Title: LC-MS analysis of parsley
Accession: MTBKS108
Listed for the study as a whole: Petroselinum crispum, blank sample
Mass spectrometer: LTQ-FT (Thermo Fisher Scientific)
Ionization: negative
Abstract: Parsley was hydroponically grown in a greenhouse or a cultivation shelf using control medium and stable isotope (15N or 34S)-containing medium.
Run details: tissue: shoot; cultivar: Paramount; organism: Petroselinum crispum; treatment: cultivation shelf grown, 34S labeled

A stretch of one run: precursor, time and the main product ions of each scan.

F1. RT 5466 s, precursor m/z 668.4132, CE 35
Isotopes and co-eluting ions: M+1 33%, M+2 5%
<peaks>
- 215.176 (82)
- 216.189 (18)
- 256.300 (35)
- 387.423 (7)
- 452.266 (16)
- 453.452 (11)
- 481.232 (7)
- 592.859 (7)
- 593.600 (7)
- 623.595 (19)
- 625.473 (10)
- 633.531 (7)
- 650.481 (34)
- 651.436 (100)
</peaks>

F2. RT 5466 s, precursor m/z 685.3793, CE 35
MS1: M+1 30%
<peaks>
- 252.933 (10)
- 256.240 (19)
- 277.341 (100)
- 280.316 (17)
- 385.204 (10)
- 415.870 (9)
- 423.358 (42)
- 513.084 (11)
- 514.273 (32)
- 621.617 (26)
- 622.330 (9)
- 625.272 (12)
- 640.173 (22)
- 641.856 (10)
</peaks>

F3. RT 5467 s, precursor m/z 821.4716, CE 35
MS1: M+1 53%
<peaks>
- 468.360 (10)
- 506.444 (20)
- 619.544 (11)
- 641.363 (13)
- 673.206 (11)
- 721.734 (24)
- 744.034 (30)
- 745.363 (21)
- 762.751 (16)
- 775.356 (11)
- 777.457 (23)
- 789.126 (14)
- 803.250 (100)
- 804.586 (12)
</peaks>

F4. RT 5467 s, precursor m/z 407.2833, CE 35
<peaks>
- 343.348 (5)
- 389.368 (100)
</peaks>

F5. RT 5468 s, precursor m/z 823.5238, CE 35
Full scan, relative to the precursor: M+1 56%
<peaks>
- 269.065 (13)
- 763.565 (100)
- 777.222 (5)
- 805.651 (7)
</peaks>

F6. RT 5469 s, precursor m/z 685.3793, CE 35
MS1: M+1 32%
<peaks>
- 255.317 (33)
- 277.268 (30)
- 278.313 (21)
- 279.273 (100)
- 447.354 (9)
- 513.254 (9)
- 514.059 (8)
- 621.511 (5)
- 622.266 (6)
- 625.469 (4)
- 639.242 (4)
- 640.112 (6)
- 659.945 (4)
- 668.246 (5)
</peaks>

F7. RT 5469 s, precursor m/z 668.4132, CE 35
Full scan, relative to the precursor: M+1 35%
<peaks>
- 215.125 (82)
- 216.200 (17)
- 255.270 (49)
- 397.219 (6)
- 413.116 (9)
- 434.442 (8)
- 442.984 (6)
- 452.428 (25)
- 453.528 (21)
- 556.888 (6)
- 592.923 (16)
- 623.167 (8)
- 650.467 (44)
- 651.577 (100)
</peaks>

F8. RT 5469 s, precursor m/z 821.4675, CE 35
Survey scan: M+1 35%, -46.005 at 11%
<peaks>
- 278.225 (18)
- 297.306 (23)
- 385.662 (40)
- 466.496 (25)
- 472.938 (57)
- 561.285 (27)
- 637.310 (23)
- 681.872 (18)
- 718.968 (26)
- 720.471 (21)
- 737.490 (19)
- 775.129 (42)
- 802.615 (93)
- 803.470 (100)
</peaks>

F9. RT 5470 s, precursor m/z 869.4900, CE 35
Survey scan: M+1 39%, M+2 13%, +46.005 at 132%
<peaks>
- 301.997 (25)
- 379.159 (17)
- 397.485 (66)
- 398.334 (26)
- 524.641 (24)
- 591.276 (100)
- 592.361 (85)
- 593.112 (45)
- 609.300 (27)
- 610.359 (41)
- 658.064 (26)
- 676.608 (25)
- 797.768 (37)
- 853.429 (17)
</peaks>

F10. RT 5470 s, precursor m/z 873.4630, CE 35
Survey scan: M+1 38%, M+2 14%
<peaks>
- 275.028 (48)
- 399.339 (12)
- 415.329 (10)
- 514.192 (20)
- 524.527 (9)
- 551.678 (13)
- 592.903 (15)
- 597.392 (20)
- 611.550 (28)
- 703.498 (100)
- 829.152 (21)
- 829.800 (26)
- 855.242 (34)
- 855.913 (9)
</peaks>

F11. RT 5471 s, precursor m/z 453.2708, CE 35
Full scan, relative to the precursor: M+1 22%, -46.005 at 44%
<peaks>
- 407.387 (100)
- 435.142 (5)
</peaks>

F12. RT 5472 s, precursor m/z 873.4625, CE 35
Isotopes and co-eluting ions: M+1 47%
<peaks>
- 257.230 (5)
- 275.118 (78)
- 331.806 (7)
- 381.433 (9)
- 543.336 (7)
- 560.361 (12)
- 597.231 (11)
- 615.279 (12)
- 641.786 (7)
- 703.326 (100)
- 802.226 (6)
- 827.240 (13)
- 829.201 (22)
- 855.320 (24)
</peaks>

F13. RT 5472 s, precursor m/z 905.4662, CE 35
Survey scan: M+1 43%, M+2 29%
<peaks>
- 379.211 (12)
- 397.340 (24)
- 398.986 (5)
- 587.218 (7)
- 591.138 (29)
- 591.830 (6)
- 609.356 (8)
- 657.024 (16)
- 675.387 (9)
- 868.784 (5)
- 869.399 (100)
- 885.936 (4)
</peaks>

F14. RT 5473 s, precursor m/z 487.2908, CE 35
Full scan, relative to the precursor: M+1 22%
<peaks>
- 311.303 (4)
- 425.454 (100)
- 441.176 (15)
- 443.416 (15)
- 469.214 (25)
- 470.515 (12)
- 471.365 (14)
</peaks>

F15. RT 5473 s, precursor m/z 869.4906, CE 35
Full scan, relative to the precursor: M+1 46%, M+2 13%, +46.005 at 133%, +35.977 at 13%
<peaks>
- 278.319 (49)
- 279.339 (29)
- 379.232 (38)
- 380.200 (86)
- 397.189 (71)
- 398.252 (100)
- 591.436 (34)
- 593.437 (46)
- 609.373 (30)
- 610.338 (76)
- 657.117 (48)
- 658.366 (38)
- 675.811 (64)
- 853.217 (90)
</peaks>

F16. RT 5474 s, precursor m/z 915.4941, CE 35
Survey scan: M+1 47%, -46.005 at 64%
<peaks>
- 287.192 (16)
- 397.236 (37)
- 437.413 (18)
- 601.489 (16)
- 672.668 (15)
- 715.682 (24)
- 741.676 (28)
- 774.072 (19)
- 828.488 (14)
- 855.945 (38)
- 869.267 (100)
- 873.384 (68)
- 887.834 (30)
- 896.796 (14)
</peaks>

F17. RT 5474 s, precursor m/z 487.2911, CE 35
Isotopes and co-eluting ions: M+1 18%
<peaks>
- 281.348 (5)
- 425.494 (100)
- 429.135 (7)
- 430.183 (4)
- 441.223 (15)
- 443.511 (13)
- 451.193 (4)
- 459.483 (6)
- 468.461 (13)
- 470.538 (6)
- 471.507 (6)
</peaks>

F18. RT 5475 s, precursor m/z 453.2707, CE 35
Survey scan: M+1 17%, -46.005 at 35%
<peaks>
- 407.417 (100)
- 435.065 (6)
</peaks>

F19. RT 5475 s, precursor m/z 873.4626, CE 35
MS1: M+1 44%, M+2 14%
<peaks>
- 257.193 (21)
- 275.263 (55)
- 305.290 (15)
- 597.577 (39)
- 611.596 (14)
- 615.570 (17)
- 676.552 (17)
- 703.547 (100)
- 707.045 (24)
- 794.986 (15)
- 809.833 (25)
- 829.554 (28)
- 854.731 (26)
- 855.501 (29)
</peaks>

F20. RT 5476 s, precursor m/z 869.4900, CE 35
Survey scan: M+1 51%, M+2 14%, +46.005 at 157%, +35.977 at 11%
<peaks>
- 379.289 (47)
- 380.204 (82)
- 397.255 (82)
- 398.080 (75)
- 591.426 (62)
- 592.423 (100)
- 593.352 (75)
- 610.469 (85)
- 611.308 (60)
- 657.113 (49)
- 658.287 (79)
- 676.195 (44)
- 774.384 (25)
- 853.056 (55)
</peaks>

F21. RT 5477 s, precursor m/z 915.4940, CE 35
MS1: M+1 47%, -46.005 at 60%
<peaks>
- 545.144 (11)
- 605.446 (19)
- 609.354 (18)
- 653.156 (9)
- 657.031 (8)
- 673.297 (7)
- 706.970 (6)
- 709.218 (8)
- 728.975 (30)
- 771.300 (36)
- 869.331 (100)
- 879.125 (4)
- 897.295 (40)
</peaks>

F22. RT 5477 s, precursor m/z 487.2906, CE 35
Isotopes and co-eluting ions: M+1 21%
<peaks>
- 185.152 (5)
- 351.049 (7)
- 425.518 (100)
- 427.272 (5)
- 429.399 (13)
- 430.465 (5)
- 433.449 (5)
- 441.143 (30)
- 442.015 (5)
- 443.539 (28)
- 444.470 (5)
- 469.410 (24)
- 470.471 (10)
- 471.474 (18)
</peaks>

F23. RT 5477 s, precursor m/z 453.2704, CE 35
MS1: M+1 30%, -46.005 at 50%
<peaks>
- 407.423 (100)
- 435.023 (6)
</peaks>

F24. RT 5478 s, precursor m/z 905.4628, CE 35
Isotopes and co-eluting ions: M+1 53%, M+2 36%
<peaks>
- 277.321 (17)
- 327.113 (8)
- 355.348 (9)
- 379.137 (18)
- 397.193 (42)
- 541.187 (9)
- 591.297 (26)
- 609.289 (43)
- 619.354 (9)
- 657.313 (17)
- 675.080 (10)
- 845.051 (18)
- 861.517 (7)
- 869.360 (100)
</peaks>

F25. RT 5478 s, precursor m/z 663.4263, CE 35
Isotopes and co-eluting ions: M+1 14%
<peaks>
- 277.306 (25)
- 309.118 (11)
- 427.278 (11)
- 483.720 (17)
- 523.915 (18)
- 541.528 (36)
- 559.346 (100)
- 581.094 (16)
- 598.501 (20)
- 599.541 (29)
- 617.323 (90)
- 635.733 (8)
- 640.753 (15)
- 645.328 (12)
</peaks>

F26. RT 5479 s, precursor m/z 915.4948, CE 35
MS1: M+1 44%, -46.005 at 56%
<peaks>
- 453.657 (30)
- 555.489 (19)
- 557.723 (20)
- 585.308 (47)
- 731.658 (30)
- 754.682 (27)
- 766.528 (27)
- 775.209 (26)
- 827.611 (26)
- 831.251 (63)
- 869.202 (100)
- 878.832 (19)
- 896.376 (29)
- 897.962 (24)
</peaks>

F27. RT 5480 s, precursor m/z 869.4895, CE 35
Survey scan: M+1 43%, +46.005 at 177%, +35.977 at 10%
<peaks>
- 259.022 (8)
- 277.310 (28)
- 287.216 (10)
- 305.167 (6)
- 311.373 (5)
- 379.201 (42)
- 397.160 (81)
- 415.337 (14)
- 489.537 (5)
- 591.307 (100)
- 609.384 (45)
- 657.279 (52)
- 675.269 (44)
- 851.421 (7)
</peaks>

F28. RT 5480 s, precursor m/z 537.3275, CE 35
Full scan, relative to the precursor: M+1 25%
<peaks>
- 253.201 (5)
- 491.098 (100)
- 493.391 (8)
- 519.409 (12)
- 520.397 (4)
- 521.395 (11)
</peaks>

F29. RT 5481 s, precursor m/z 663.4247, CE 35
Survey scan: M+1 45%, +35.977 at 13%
<peaks>
- 255.235 (9)
- 361.341 (8)
- 427.465 (12)
- 483.449 (27)
- 501.580 (10)
- 519.375 (7)
- 541.297 (44)
- 559.222 (74)
- 599.120 (27)
- 617.268 (100)
- 627.115 (24)
- 644.820 (10)
- 645.604 (10)
- 647.769 (11)
</peaks>

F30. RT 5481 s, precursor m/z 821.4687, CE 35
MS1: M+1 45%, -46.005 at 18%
<peaks>
- 375.266 (55)
- 517.693 (30)
- 537.633 (33)
- 601.383 (59)
- 651.366 (100)
- 689.740 (27)
- 691.404 (91)
- 745.242 (43)
- 775.088 (40)
- 777.967 (53)
- 784.728 (27)
- 802.265 (26)
- 802.963 (89)
- 816.944 (37)
</peaks>

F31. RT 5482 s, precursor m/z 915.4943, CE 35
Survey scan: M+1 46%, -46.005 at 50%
<peaks>
- 480.899 (23)
- 494.321 (20)
- 557.605 (37)
- 563.104 (87)
- 580.128 (24)
- 679.415 (52)
- 752.294 (30)
- 824.727 (38)
- 831.559 (100)
- 856.788 (40)
- 862.062 (96)
- 897.532 (33)
- 898.277 (38)
- 900.777 (25)
</peaks>

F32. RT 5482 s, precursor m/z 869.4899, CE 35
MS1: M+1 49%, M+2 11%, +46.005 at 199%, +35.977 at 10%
<peaks>
- 379.233 (70)
- 397.281 (58)
- 415.298 (12)
- 443.467 (4)
- 591.296 (100)
- 598.214 (4)
- 609.317 (47)
- 657.210 (51)
- 675.289 (29)
- 823.550 (8)
</peaks>

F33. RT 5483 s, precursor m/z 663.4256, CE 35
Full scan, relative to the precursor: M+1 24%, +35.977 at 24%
<peaks>
- 277.175 (11)
- 393.158 (7)
- 447.328 (10)
- 481.706 (9)
- 493.052 (9)
- 523.719 (8)
- 541.413 (34)
- 559.355 (99)
- 599.250 (24)
- 617.187 (100)
- 619.036 (9)
- 627.457 (17)
- 645.290 (34)
- 649.320 (11)
</peaks>

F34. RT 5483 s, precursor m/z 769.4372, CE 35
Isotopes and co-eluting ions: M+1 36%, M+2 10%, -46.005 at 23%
<peaks>
- 289.221 (20)
- 305.357 (31)
- 325.054 (27)
- 345.101 (97)
- 493.177 (23)
- 506.543 (33)
- 581.229 (20)
- 587.368 (40)
- 627.530 (23)
- 685.025 (38)
- 698.507 (40)
- 711.544 (24)
- 723.214 (100)
- 751.210 (26)
</peaks>

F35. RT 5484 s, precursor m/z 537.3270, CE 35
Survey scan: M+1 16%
<peaks>
- 255.280 (21)
- 481.885 (4)
- 491.118 (100)
- 491.721 (6)
</peaks>

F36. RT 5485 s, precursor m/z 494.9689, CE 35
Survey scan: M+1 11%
<peaks>
- 255.271 (12)
- 431.040 (100)
</peaks>

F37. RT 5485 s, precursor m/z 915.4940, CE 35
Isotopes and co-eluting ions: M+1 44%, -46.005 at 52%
<peaks>
- 646.859 (24)
- 664.399 (45)
- 669.944 (22)
- 740.813 (63)
- 788.334 (14)
- 799.566 (28)
- 806.251 (27)
- 832.497 (30)
- 856.730 (59)
- 862.428 (19)
- 870.627 (18)
- 872.143 (38)
- 898.489 (100)
- 910.134 (13)
</peaks>

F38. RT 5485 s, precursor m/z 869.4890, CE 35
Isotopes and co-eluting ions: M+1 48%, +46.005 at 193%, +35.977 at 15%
<peaks>
- 277.337 (38)
- 305.169 (5)
- 379.212 (62)
- 397.286 (97)
- 415.324 (16)
- 489.682 (6)
- 538.140 (5)
- 591.365 (100)
- 609.247 (57)
- 657.234 (57)
- 675.270 (37)
- 712.382 (8)
- 850.603 (10)
- 851.678 (9)
</peaks>

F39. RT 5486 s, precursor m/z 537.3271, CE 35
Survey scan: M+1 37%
<peaks>
- 253.161 (5)
- 469.470 (6)
- 491.144 (100)
- 519.311 (8)
</peaks>

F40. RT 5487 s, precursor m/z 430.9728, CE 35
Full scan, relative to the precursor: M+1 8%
<peaks>
- 169.011 (92)
- 231.004 (13)
- 280.996 (100)
</peaks>

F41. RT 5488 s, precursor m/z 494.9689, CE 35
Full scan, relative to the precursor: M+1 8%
<peaks>
- 255.279 (8)
- 431.029 (100)
</peaks>

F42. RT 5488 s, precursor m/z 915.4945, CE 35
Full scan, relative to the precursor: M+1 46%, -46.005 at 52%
<peaks>
- 338.166 (35)
- 560.340 (85)
- 627.206 (30)
- 667.759 (100)
- 730.771 (34)
- 763.485 (27)
- 777.696 (45)
- 837.043 (45)
- 852.851 (63)
- 869.176 (70)
- 870.300 (36)
- 872.359 (72)
- 897.315 (32)
- 898.694 (53)
</peaks>

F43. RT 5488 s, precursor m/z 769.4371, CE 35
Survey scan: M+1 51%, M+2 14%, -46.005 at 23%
<peaks>
- 293.350 (40)
- 455.228 (38)
- 553.477 (52)
- 623.953 (21)
- 675.941 (27)
- 679.095 (37)
- 685.542 (29)
- 711.273 (32)
- 723.209 (66)
- 736.311 (57)
- 749.651 (69)
- 750.676 (36)
- 751.490 (92)
- 760.029 (100)
</peaks>

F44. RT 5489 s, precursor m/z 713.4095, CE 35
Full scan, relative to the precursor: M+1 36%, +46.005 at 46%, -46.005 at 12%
<peaks>
- 253.188 (22)
- 277.338 (54)
- 451.664 (40)
- 459.413 (70)
- 502.478 (20)
- 513.170 (87)
- 562.310 (36)
- 625.169 (18)
- 629.174 (41)
- 666.772 (69)
- 667.586 (100)
- 671.616 (16)
- 694.954 (17)
- 695.726 (33)
</peaks>

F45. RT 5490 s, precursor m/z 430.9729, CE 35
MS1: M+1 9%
<peaks>
- 168.962 (100)
- 231.033 (10)
- 281.044 (91)
- 331.150 (4)
</peaks>

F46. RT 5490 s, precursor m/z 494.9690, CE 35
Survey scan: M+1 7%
<peaks>
- 255.306 (8)
- 431.013 (100)
</peaks>

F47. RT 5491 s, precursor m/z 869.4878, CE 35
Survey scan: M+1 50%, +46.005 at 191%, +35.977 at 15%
<peaks>
- 277.248 (33)
- 278.288 (9)
- 305.109 (12)
- 379.202 (54)
- 380.304 (8)
- 397.196 (86)
- 398.155 (10)
- 415.276 (21)
- 591.344 (100)
- 592.122 (13)
- 609.195 (29)
- 657.214 (44)
- 658.246 (11)
- 675.167 (24)
</peaks>

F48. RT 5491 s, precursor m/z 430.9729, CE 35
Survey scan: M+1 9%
<peaks>
- 145.061 (32)
- 169.042 (100)
- 218.967 (9)
- 230.994 (58)
- 269.229 (9)
- 281.012 (61)
- 282.078 (57)
- 339.331 (13)
- 384.935 (23)
- 386.008 (10)
- 387.712 (10)
- 390.035 (8)
- 413.365 (28)
- 414.233 (32)
</peaks>

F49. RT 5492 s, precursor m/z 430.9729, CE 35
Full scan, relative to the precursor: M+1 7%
<peaks>
- 168.998 (97)
- 219.026 (8)
- 231.076 (16)
- 281.092 (100)
- 413.412 (5)
</peaks>

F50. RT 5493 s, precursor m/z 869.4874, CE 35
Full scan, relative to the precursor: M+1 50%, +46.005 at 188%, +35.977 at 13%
<peaks>
- 277.192 (35)
- 379.167 (84)
- 397.243 (72)
- 398.239 (9)
- 415.385 (13)
- 591.233 (100)
- 592.325 (36)
- 609.315 (53)
- 610.309 (10)
- 657.271 (51)
- 658.383 (17)
- 675.272 (30)
- 676.317 (22)
- 852.846 (10)
</peaks>

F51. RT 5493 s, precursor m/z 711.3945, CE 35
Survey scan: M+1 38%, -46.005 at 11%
<peaks>
- 249.000 (8)
- 415.044 (5)
- 665.276 (100)
- 667.620 (6)
</peaks>

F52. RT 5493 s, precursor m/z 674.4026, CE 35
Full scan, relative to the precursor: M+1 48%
<peaks>
- 195.821 (6)
- 215.173 (100)
- 379.904 (12)
- 412.246 (17)
- 458.687 (6)
- 459.754 (6)
- 476.321 (92)
- 530.204 (13)
- 538.336 (5)
- 629.715 (24)
- 655.757 (7)
- 656.433 (14)
</peaks>

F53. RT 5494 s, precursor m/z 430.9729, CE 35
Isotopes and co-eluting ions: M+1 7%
<peaks>
- 144.918 (18)
- 168.908 (92)
- 231.048 (17)
- 269.068 (5)
- 281.119 (100)
- 282.128 (15)
- 339.234 (6)
- 369.432 (4)
- 385.155 (7)
- 413.452 (6)
</peaks>

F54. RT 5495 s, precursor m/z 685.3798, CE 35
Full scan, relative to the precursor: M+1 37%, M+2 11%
<peaks>
- 255.252 (23)
- 279.290 (100)
- 423.437 (5)
- 437.054 (5)
- 513.126 (50)
- 621.094 (27)
- 638.499 (6)
- 639.146 (19)
- 649.250 (7)
- 668.415 (4)
</peaks>

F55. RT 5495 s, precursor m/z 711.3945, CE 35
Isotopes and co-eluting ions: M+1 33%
<peaks>
- 249.243 (9)
- 433.221 (5)
- 665.300 (100)
</peaks>

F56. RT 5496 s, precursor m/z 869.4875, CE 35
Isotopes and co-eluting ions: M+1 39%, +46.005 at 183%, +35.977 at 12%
<peaks>
- 277.246 (28)
- 278.180 (19)
- 379.199 (80)
- 380.214 (13)
- 397.229 (69)
- 398.228 (20)
- 415.260 (18)
- 591.214 (100)
- 592.304 (49)
- 609.360 (27)
- 657.145 (67)
- 658.248 (18)
- 675.042 (27)
- 676.162 (10)
</peaks>

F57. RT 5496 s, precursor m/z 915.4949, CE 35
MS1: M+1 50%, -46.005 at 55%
<peaks>
- 432.359 (53)
- 457.407 (43)
- 494.477 (52)
- 514.561 (33)
- 609.527 (84)
- 625.965 (34)
- 741.754 (34)
- 751.763 (80)
- 823.967 (28)
- 828.868 (38)
- 871.276 (75)
- 873.082 (100)
- 881.283 (45)
- 899.573 (39)
</peaks>

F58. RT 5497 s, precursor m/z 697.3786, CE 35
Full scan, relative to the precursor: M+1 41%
<peaks>
- 253.170 (26)
- 277.275 (100)
- 403.230 (7)
- 473.415 (8)
- 499.549 (11)
- 513.206 (60)
- 539.442 (6)
- 651.102 (42)
- 652.969 (5)
- 654.230 (6)
- 682.517 (6)
- 694.802 (5)
</peaks>

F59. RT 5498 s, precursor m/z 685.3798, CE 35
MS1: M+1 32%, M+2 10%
<peaks>
- 255.227 (27)
- 277.287 (36)
- 279.341 (100)
- 423.311 (19)
- 512.742 (13)
- 513.348 (16)
- 621.197 (19)
- 625.507 (6)
- 639.256 (25)
- 653.431 (6)
- 667.396 (6)
- 668.530 (8)
</peaks>

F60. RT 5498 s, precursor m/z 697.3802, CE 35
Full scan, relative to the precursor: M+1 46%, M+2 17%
<peaks>
- 253.158 (14)
- 277.287 (100)
- 409.787 (4)
- 499.809 (4)
- 501.591 (4)
- 513.133 (53)
- 597.402 (4)
- 651.130 (40)
- 678.796 (5)
- 679.617 (6)
</peaks>

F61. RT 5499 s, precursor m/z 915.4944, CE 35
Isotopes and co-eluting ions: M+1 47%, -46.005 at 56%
<peaks>
- 465.252 (8)
- 613.126 (21)
- 657.625 (13)
- 661.207 (48)
- 806.862 (24)
- 847.472 (15)
- 851.043 (14)
- 855.399 (52)
- 871.035 (100)
- 873.832 (16)
- 875.521 (36)
- 889.448 (14)
- 899.474 (95)
- 900.518 (11)
</peaks>

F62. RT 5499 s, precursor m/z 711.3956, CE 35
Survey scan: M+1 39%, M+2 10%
<peaks>
- 279.278 (11)
- 387.160 (6)
- 415.336 (5)
- 433.718 (5)
- 636.746 (4)
- 665.267 (36)
- 666.299 (100)
- 694.358 (10)
</peaks>

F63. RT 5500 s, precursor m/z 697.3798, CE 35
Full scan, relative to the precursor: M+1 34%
<peaks>
- 253.122 (16)
- 277.243 (100)
- 331.222 (5)
- 409.378 (5)
- 500.845 (8)
- 513.198 (45)
- 612.974 (5)
- 622.550 (4)
- 633.437 (10)
- 651.253 (53)
- 678.850 (4)
- 679.740 (5)
</peaks>

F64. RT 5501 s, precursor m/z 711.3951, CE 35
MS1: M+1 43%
<peaks>
- 281.318 (4)
- 415.281 (6)
- 433.415 (5)
- 447.463 (5)
- 459.317 (6)
- 662.564 (4)
- 665.491 (28)
- 666.360 (100)
</peaks>

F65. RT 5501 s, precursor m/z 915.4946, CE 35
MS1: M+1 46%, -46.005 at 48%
<peaks>
- 561.540 (17)
- 568.485 (21)
- 623.504 (100)
- 661.577 (31)
- 702.619 (37)
- 715.204 (66)
- 769.686 (51)
- 786.945 (21)
- 836.678 (21)
- 849.685 (38)
- 871.525 (91)
- 872.703 (95)
- 898.727 (44)
- 899.601 (39)
</peaks>

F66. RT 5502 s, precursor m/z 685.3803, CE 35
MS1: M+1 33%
<peaks>
- 255.204 (32)
- 277.337 (34)
- 279.249 (100)
- 423.320 (13)
- 513.043 (11)
- 524.394 (4)
- 620.847 (5)
- 621.459 (4)
- 639.141 (6)
- 640.891 (6)
- 653.511 (4)
- 667.597 (4)
- 670.864 (5)
</peaks>

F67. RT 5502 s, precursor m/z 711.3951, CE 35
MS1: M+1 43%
<peaks>
- 278.958 (9)
- 435.371 (11)
- 459.345 (6)
- 513.068 (65)
- 549.725 (6)
- 555.363 (11)
- 573.597 (7)
- 649.679 (10)
- 662.617 (8)
- 666.376 (65)
- 667.379 (100)
- 676.969 (6)
- 694.396 (7)
- 695.510 (15)
</peaks>

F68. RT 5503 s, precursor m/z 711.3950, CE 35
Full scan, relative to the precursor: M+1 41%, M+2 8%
<peaks>
- 249.214 (7)
- 416.331 (4)
- 433.248 (7)
- 662.467 (7)
- 665.292 (75)
- 666.287 (100)
- 694.536 (5)
</peaks>

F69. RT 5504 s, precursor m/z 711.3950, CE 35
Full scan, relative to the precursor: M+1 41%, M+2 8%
<peaks>
- 251.146 (4)
- 277.245 (14)
- 381.162 (4)
- 425.268 (7)
- 433.256 (15)
- 434.146 (4)
- 457.508 (6)
- 459.318 (10)
- 465.378 (5)
- 513.245 (29)
- 649.862 (8)
- 666.287 (39)
- 667.301 (100)
- 695.571 (15)
</peaks>

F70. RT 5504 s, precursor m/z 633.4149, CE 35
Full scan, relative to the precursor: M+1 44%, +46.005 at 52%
<peaks>
- 279.204 (4)
- 339.398 (7)
- 435.381 (8)
- 445.484 (9)
- 461.336 (100)
- 463.483 (17)
- 473.539 (5)
- 521.702 (5)
- 539.533 (14)
- 557.484 (62)
- 597.566 (9)
- 603.814 (5)
- 615.340 (37)
- 616.251 (44)
</peaks>

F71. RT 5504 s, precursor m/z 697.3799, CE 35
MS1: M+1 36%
<peaks>
- 249.145 (28)
- 253.078 (13)
- 405.342 (9)
- 443.056 (11)
- 467.200 (7)
- 514.062 (7)
- 515.052 (12)
- 553.684 (100)
- 634.501 (7)
- 639.275 (16)
- 652.876 (18)
- 680.415 (20)
- 681.616 (9)
- 693.284 (7)
</peaks>

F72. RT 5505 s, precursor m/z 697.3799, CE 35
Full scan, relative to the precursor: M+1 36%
<peaks>
- 253.128 (19)
- 277.271 (100)
- 278.292 (41)
- 409.119 (19)
- 445.362 (11)
- 500.685 (10)
- 513.208 (52)
- 514.104 (70)
- 633.368 (16)
- 651.200 (45)
- 652.294 (63)
- 679.472 (26)
- 680.580 (16)
- 683.800 (13)
</peaks>

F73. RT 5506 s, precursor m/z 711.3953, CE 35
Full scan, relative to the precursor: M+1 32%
<peaks>
- 277.252 (16)
- 339.417 (5)
- 349.355 (5)
- 387.343 (5)
- 433.434 (7)
- 459.483 (21)
- 460.510 (4)
- 513.261 (41)
- 537.171 (6)
- 573.452 (4)
- 650.508 (5)
- 666.292 (100)
- 667.349 (81)
- 695.338 (18)
</peaks>

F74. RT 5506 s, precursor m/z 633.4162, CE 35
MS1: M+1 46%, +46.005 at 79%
<peaks>
- 425.191 (4)
- 445.533 (6)
- 461.372 (100)
- 463.382 (9)
- 539.455 (16)
- 557.564 (32)
- 597.559 (8)
- 615.346 (29)
- 616.352 (15)
</peaks>

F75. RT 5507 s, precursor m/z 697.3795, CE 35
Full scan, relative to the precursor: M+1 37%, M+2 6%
<peaks>
- 249.250 (32)
- 277.303 (17)
- 278.287 (39)
- 387.041 (11)
- 405.370 (21)
- 463.397 (15)
- 519.002 (14)
- 536.964 (13)
- 553.587 (100)
- 652.344 (20)
- 653.237 (53)
- 663.389 (23)
- 680.175 (26)
- 684.863 (14)
</peaks>

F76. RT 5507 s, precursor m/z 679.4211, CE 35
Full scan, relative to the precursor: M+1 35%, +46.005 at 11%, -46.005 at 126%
<peaks>
- 606.075 (5)
- 632.743 (6)
- 633.438 (9)
- 635.307 (100)
- 661.278 (8)
</peaks>

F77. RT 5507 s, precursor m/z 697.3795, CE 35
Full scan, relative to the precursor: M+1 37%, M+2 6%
<peaks>
- 253.017 (7)
- 277.243 (100)
- 278.265 (40)
- 375.117 (18)
- 391.326 (14)
- 443.453 (9)
- 473.552 (10)
- 513.406 (8)
- 514.138 (36)
- 637.772 (16)
- 652.271 (33)
- 654.368 (10)
- 679.644 (9)
- 680.442 (18)
</peaks>

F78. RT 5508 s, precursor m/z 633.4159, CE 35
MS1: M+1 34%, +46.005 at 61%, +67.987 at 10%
<peaks>
- 435.408 (11)
- 443.484 (10)
- 461.422 (100)
- 463.385 (17)
- 517.513 (4)
- 521.451 (5)
- 539.444 (14)
- 557.430 (46)
- 597.435 (14)
- 602.471 (7)
- 603.541 (5)
- 615.338 (41)
- 616.305 (17)
</peaks>

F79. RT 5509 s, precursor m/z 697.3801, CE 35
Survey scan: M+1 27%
<peaks>
- 275.109 (7)
- 277.248 (9)
- 405.274 (13)
- 435.328 (14)
- 463.280 (7)
- 476.314 (9)
- 514.599 (8)
- 515.516 (10)
- 553.641 (100)
- 581.693 (8)
- 588.546 (7)
- 653.552 (8)
- 681.469 (7)
- 683.672 (18)
</peaks>

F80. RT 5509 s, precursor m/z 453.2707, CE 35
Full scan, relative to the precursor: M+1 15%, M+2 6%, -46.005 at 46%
<peaks>
- 407.361 (100)
- 434.992 (6)
</peaks>

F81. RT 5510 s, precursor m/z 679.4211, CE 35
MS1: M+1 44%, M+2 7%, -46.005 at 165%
<peaks>
- 402.835 (7)
- 499.488 (11)
- 539.401 (7)
- 596.226 (5)
- 615.198 (6)
- 633.081 (18)
- 635.232 (100)
- 661.238 (8)
- 663.232 (9)
</peaks>

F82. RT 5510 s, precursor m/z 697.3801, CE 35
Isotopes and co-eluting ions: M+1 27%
<peaks>
- 277.271 (100)
- 278.254 (34)
- 375.345 (36)
- 391.345 (10)
- 409.488 (13)
- 469.199 (10)
- 513.251 (33)
- 514.252 (28)
- 637.383 (11)
- 651.157 (18)
- 652.152 (61)
- 666.887 (10)
- 679.444 (25)
- 680.270 (26)
</peaks>

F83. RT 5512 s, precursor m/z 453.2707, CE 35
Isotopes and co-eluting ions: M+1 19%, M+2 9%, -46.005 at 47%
<peaks>
- 407.349 (100)
- 435.031 (5)
</peaks>

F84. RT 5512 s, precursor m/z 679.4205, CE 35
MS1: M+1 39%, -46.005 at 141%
<peaks>
- 211.246 (6)
- 277.269 (7)
- 499.404 (4)
- 575.432 (4)
- 615.101 (16)
- 618.716 (4)
- 633.570 (18)
- 635.194 (100)
- 650.337 (7)
- 662.578 (5)
</peaks>

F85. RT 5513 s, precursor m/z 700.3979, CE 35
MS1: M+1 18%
<peaks>
- 249.299 (51)
- 291.203 (12)
- 292.215 (14)
- 405.383 (17)
- 423.453 (23)
- 447.529 (15)
- 553.554 (100)
- 554.652 (75)
- 615.751 (12)
- 653.791 (16)
- 654.565 (13)
- 681.464 (31)
- 682.507 (19)
- 683.804 (21)
</peaks>

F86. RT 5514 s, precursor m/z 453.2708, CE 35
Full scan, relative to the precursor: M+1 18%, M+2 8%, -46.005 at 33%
<peaks>
- 407.409 (100)
- 435.310 (5)
</peaks>

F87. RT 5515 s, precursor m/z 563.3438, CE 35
<peaks>
- 269.042 (100)
- 270.072 (7)
- 431.132 (27)
- 443.306 (5)
- 517.211 (21)
</peaks>

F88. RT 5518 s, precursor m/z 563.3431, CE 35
<peaks>
- 269.138 (100)
- 270.086 (8)
- 281.311 (11)
- 431.205 (28)
- 443.295 (8)
- 517.086 (32)
</peaks>

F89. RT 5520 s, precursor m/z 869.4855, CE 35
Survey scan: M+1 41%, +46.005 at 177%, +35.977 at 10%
<peaks>
- 379.186 (62)
- 397.155 (100)
- 573.293 (12)
- 591.242 (61)
- 609.302 (26)
- 657.127 (70)
- 675.294 (27)
- 782.266 (11)
- 813.473 (28)
- 823.673 (15)
- 825.450 (21)
- 836.683 (8)
- 850.595 (16)
- 851.573 (23)
</peaks>

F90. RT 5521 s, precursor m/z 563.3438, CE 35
<peaks>
- 269.040 (100)
- 270.043 (8)
- 281.341 (11)
- 311.236 (4)
- 431.190 (14)
- 443.270 (5)
- 517.175 (34)
</peaks>

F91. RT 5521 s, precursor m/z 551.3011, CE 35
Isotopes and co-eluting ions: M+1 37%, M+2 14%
<peaks>
- 285.356 (5)
- 413.405 (8)
- 431.374 (100)
- 467.366 (4)
- 505.148 (5)
- 507.280 (5)
</peaks>
